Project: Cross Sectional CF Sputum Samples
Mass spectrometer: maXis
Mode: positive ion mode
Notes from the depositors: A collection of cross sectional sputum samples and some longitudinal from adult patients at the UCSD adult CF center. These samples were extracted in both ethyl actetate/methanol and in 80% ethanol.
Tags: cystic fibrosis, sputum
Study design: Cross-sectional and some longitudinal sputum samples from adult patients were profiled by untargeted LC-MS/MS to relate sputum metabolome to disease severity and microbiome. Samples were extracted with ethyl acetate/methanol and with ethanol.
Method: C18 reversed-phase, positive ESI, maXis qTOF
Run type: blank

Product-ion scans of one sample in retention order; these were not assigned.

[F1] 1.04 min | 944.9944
top (>70%) | 944.9904
high (30-70%) | 132.9835, 135.0085, 163.0930, 257.1521, 451.5012, 557.0356, 707.5553, 781.7180, 807.7006

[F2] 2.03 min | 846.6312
top (>70%) | 184.0729
mid (10-30%) | 146.9825, 639.4484, 697.5359, 844.6088, 846.6384
low (<10%) | 339.2932, 665.5266, 786.5217, 807.9938

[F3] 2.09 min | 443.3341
top (>70%) | 443.3322
mid (10-30%) | 91.0552, 126.0724, 171.1408, 257.2379, 317.0060
low (<10%) | 256.2218, 315.0870, 316.1783, 369.1763

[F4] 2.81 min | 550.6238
top (>70%) | 550.6296
mid (10-30%) | 182.8983, 210.1732, 217.0851, 268.2967, 283.2863, 367.8983, 433.2148, 534.5317, 548.9673

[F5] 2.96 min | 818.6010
top (>70%) | 184.0738
high (30-70%) | 757.5106
mid (10-30%) | 109.1082, 125.0792, 143.9809, 146.9804, 392.8911, 492.1682, 816.5890, 816.7230

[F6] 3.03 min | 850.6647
top (>70%) | 184.0760
high (30-70%) | 850.6669
mid (10-30%) | 185.0771, 230.9695, 375.0669, 539.1747, 561.4124, 724.5331, 725.5444, 784.5598

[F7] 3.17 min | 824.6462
top (>70%) | 184.0713
mid (10-30%) | 140.0647, 231.1627, 247.2023, 322.0091, 471.2308, 546.2874, 708.4859, 770.4950, 822.5576

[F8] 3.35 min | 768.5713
top (>70%) | 184.0733
mid (10-30%) | 146.9846, 628.5424, 766.5673, 768.5787
low (<10%) | 121.1049, 164.9949, 183.9025, 185.0767, 341.3022

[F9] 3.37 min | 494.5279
top (>70%) | 494.5260
mid (10-30%) | 107.0455, 129.9883, 184.8910, 242.8553, 243.2830, 270.2722, 309.0995, 347.2446, 387.7572

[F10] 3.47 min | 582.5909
top (>70%) | 282.2795
high (30-70%) | 281.2946, 299.3051
mid (10-30%) | 134.0725, 135.0017, 237.1646, 285.1163, 298.3117, 300.3096, 311.2708

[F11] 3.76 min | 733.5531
top (>70%) | 184.0722
mid (10-30%) | 104.9438, 185.0799, 733.5617
low (<10%) | 124.9967, 146.9836, 177.1586, 178.1045, 241.1268, 608.0394

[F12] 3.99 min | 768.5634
top (>70%) | 184.0734
mid (10-30%) | 50.9365, 164.0160, 200.9539, 209.0222, 279.0833, 309.1945, 399.0142, 656.5782, 707.4958

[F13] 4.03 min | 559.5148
top (>70%) | 559.5178
mid (10-30%) | 73.0064, 90.9768, 165.0609, 184.8873, 217.0436, 249.1624, 281.0751, 347.8185, 438.1931
